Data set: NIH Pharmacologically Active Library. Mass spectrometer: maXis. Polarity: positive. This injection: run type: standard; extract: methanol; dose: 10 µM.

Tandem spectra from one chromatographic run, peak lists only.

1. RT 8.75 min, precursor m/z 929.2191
<peaks>
929.229 = 9999
912.577 = 5165
671.464 = 6591
429.087 = 6044
373.110 = 8568
360.036 = 5493
359.044 = 5165
263.128 = 5165
209.031 = 6811
161.098 = 5712
</peaks>

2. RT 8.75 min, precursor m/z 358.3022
<peaks>
358.301 = 9999
316.213 = 2433
276.244 = 2541
247.182 = 2433
235.116 = 2324
232.159 = 2433
200.992 = 2863
189.096 = 2324
136.021 = 2863
129.980 = 2920
</peaks>

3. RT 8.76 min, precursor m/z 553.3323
<peaks>
551.376 = 993
550.633 = 1044
499.286 = 2374
498.276 = 4663
497.281 = 9999
476.928 = 976
442.227 = 909
441.221 = 1733
173.096 = 926
149.134 = 1413
</peaks>

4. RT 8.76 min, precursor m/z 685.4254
<peaks>
685.433 = 9999
683.437 = 1280
682.463 = 1135
645.352 = 917
621.414 = 931
619.901 = 1005
539.386 = 786
437.810 = 917
156.145 = 859
147.950 = 727
</peaks>

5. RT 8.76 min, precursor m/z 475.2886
<peaks>
473.394 = 3632
473.350 = 3596
472.388 = 1947
365.158 = 1872
308.117 = 2510
307.111 = 4118
251.046 = 9999
148.108 = 1835
137.156 = 1947
109.102 = 2059
</peaks>

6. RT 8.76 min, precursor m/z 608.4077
<peaks>
606.436 = 7310
606.347 = 4540
605.426 = 8991
357.071 = 6806
356.080 = 4455
355.070 = 7983
281.039 = 6221
267.003 = 9999
149.043 = 6890
147.057 = 4540
</peaks>

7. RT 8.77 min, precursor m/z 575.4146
<peaks>
573.503 = 5999
573.432 = 9999
573.374 = 5578
535.402 = 6735
534.406 = 5367
463.293 = 6314
298.351 = 5682
146.906 = 5578
145.102 = 6314
105.071 = 6421
</peaks>

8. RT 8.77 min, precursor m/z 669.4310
<peaks>
667.582 = 6480
666.453 = 7044
666.157 = 9999
437.169 = 6340
331.151 = 6480
326.254 = 6340
226.948 = 6340
207.139 = 7463
197.965 = 6619
136.074 = 6340
</peaks>

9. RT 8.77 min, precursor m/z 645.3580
<peaks>
645.364 = 9198
642.947 = 8398
609.438 = 5297
608.417 = 9701
536.356 = 6498
535.337 = 9999
479.261 = 8998
419.220 = 6201
402.263 = 5200
114.089 = 8900
</peaks>

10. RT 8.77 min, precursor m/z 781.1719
<peaks>
781.181 = 9999
779.505 = 7724
443.328 = 4665
430.094 = 6279
357.064 = 5278
356.070 = 3667
300.061 = 4277
283.052 = 4834
281.055 = 3554
122.097 = 9442
</peaks>

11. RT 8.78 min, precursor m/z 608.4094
<peaks>
400.991 = 3615
355.070 = 9999
281.055 = 2774
266.997 = 5110
239.099 = 4637
222.087 = 3359
221.086 = 3505
207.036 = 3432
149.044 = 4708
147.064 = 3577
</peaks>

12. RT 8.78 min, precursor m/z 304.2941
<peaks>
302.276 = 2956
258.188 = 3081
256.168 = 2514
212.234 = 9999
211.114 = 3396
205.150 = 2578
184.104 = 2956
179.017 = 2514
158.098 = 2956
133.066 = 2705
</peaks>

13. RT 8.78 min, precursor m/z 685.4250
<peaks>
685.431 = 9999
666.167 = 796
647.219 = 850
645.359 = 1031
630.862 = 922
512.998 = 958
362.165 = 796
341.727 = 796
313.204 = 796
109.097 = 1012
</peaks>

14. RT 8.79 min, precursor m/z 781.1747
<peaks>
781.182 = 9999
779.508 = 1622
431.068 = 1409
357.068 = 1141
355.073 = 1711
285.978 = 1194
283.041 = 1319
223.065 = 1212
136.112 = 1676
122.096 = 2264
</peaks>

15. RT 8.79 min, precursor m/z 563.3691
<peaks>
563.369 = 9999
561.396 = 1670
560.433 = 1086
549.464 = 1127
495.421 = 1064
389.193 = 1169
236.170 = 1044
226.037 = 1190
149.100 = 1106
145.100 = 1127
</peaks>

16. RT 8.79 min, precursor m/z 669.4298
<peaks>
669.433 = 9999
667.745 = 1411
666.424 = 1771
649.444 = 1382
642.538 = 1411
609.351 = 1291
607.697 = 1592
558.382 = 1291
545.389 = 1411
139.041 = 1592
</peaks>

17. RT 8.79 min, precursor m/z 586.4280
<peaks>
583.396 = 3069
530.374 = 4709
475.312 = 5820
474.313 = 9999
418.249 = 4204
362.189 = 5024
306.123 = 3261
282.162 = 2922
250.063 = 3672
170.035 = 3091
</peaks>

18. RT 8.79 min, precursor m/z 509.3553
<peaks>
507.328 = 9999
506.326 = 4919
505.189 = 3808
467.313 = 5556
449.211 = 3889
418.853 = 4126
397.784 = 3967
331.245 = 3889
288.180 = 4284
208.882 = 3889
</peaks>

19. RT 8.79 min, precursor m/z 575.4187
<peaks>
575.422 = 9999
573.395 = 2905
506.344 = 2571
464.298 = 2849
463.304 = 4692
457.351 = 2624
287.143 = 2624
217.208 = 2905
191.185 = 2514
108.079 = 2514
</peaks>

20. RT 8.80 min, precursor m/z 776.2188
<peaks>
359.026 = 4521
356.072 = 3134
355.066 = 8285
299.064 = 9110
285.008 = 8217
281.048 = 9999
267.001 = 4126
225.044 = 5117
223.064 = 6401
207.030 = 4060
</peaks>

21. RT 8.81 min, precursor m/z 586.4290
<peaks>
530.375 = 1938
475.313 = 3327
474.313 = 9999
419.249 = 2571
418.243 = 6557
362.187 = 4689
307.134 = 1742
306.124 = 2710
250.061 = 1671
147.116 = 1545
</peaks>

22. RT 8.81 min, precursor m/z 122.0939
<peaks>
122.096 = 2727
108.072 = 2793
107.073 = 9999
106.064 = 6103
92.044 = 2013
84.943 = 2273
</peaks>

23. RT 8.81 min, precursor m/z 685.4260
<peaks>
683.434 = 9999
682.112 = 3883
586.448 = 4817
567.235 = 3739
546.492 = 3523
530.362 = 5033
496.288 = 3667
475.320 = 4458
474.308 = 4602
297.844 = 3739
</peaks>

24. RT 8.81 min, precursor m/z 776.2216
<peaks>
773.581 = 2898
371.105 = 2780
359.029 = 5000
356.067 = 3037
355.068 = 9999
342.018 = 2734
285.008 = 5585
281.049 = 7968
266.997 = 4580
223.061 = 4206
</peaks>

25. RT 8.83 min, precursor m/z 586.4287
<peaks>
530.375 = 2524
475.313 = 5117
474.308 = 9999
419.251 = 2387
418.249 = 6948
363.187 = 1608
362.185 = 7992
306.123 = 5000
250.060 = 1852
147.112 = 1374
</peaks>

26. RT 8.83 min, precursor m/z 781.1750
<peaks>
779.510 = 9999
689.656 = 6370
357.302 = 6274
355.059 = 7744
342.011 = 8427
282.048 = 7350
268.994 = 8133
223.059 = 8721
199.130 = 7057
122.094 = 8331
</peaks>

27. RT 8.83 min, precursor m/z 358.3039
<peaks>
358.308 = 9999
343.282 = 2612
342.279 = 4882
337.900 = 532
258.183 = 745
245.744 = 609
245.167 = 600
230.148 = 1402
202.118 = 484
126.025 = 522
</peaks>

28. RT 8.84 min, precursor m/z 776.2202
<peaks>
774.574 = 6952
774.388 = 5546
773.602 = 5781
773.510 = 6952
373.113 = 6327
359.028 = 9530
355.069 = 9999
285.010 = 6484
224.063 = 7968
223.064 = 5859
</peaks>

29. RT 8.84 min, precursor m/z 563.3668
<peaks>
563.375 = 9999
561.407 = 1496
560.557 = 1401
525.395 = 985
523.395 = 1004
397.688 = 1288
168.122 = 871
139.067 = 966
109.108 = 871
107.084 = 928
</peaks>

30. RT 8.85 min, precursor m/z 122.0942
<peaks>
122.098 = 1535
107.102 = 936
107.071 = 9999
106.066 = 8915
106.007 = 1498
92.047 = 1872
75.939 = 1498
61.955 = 1461
49.021 = 1648
</peaks>
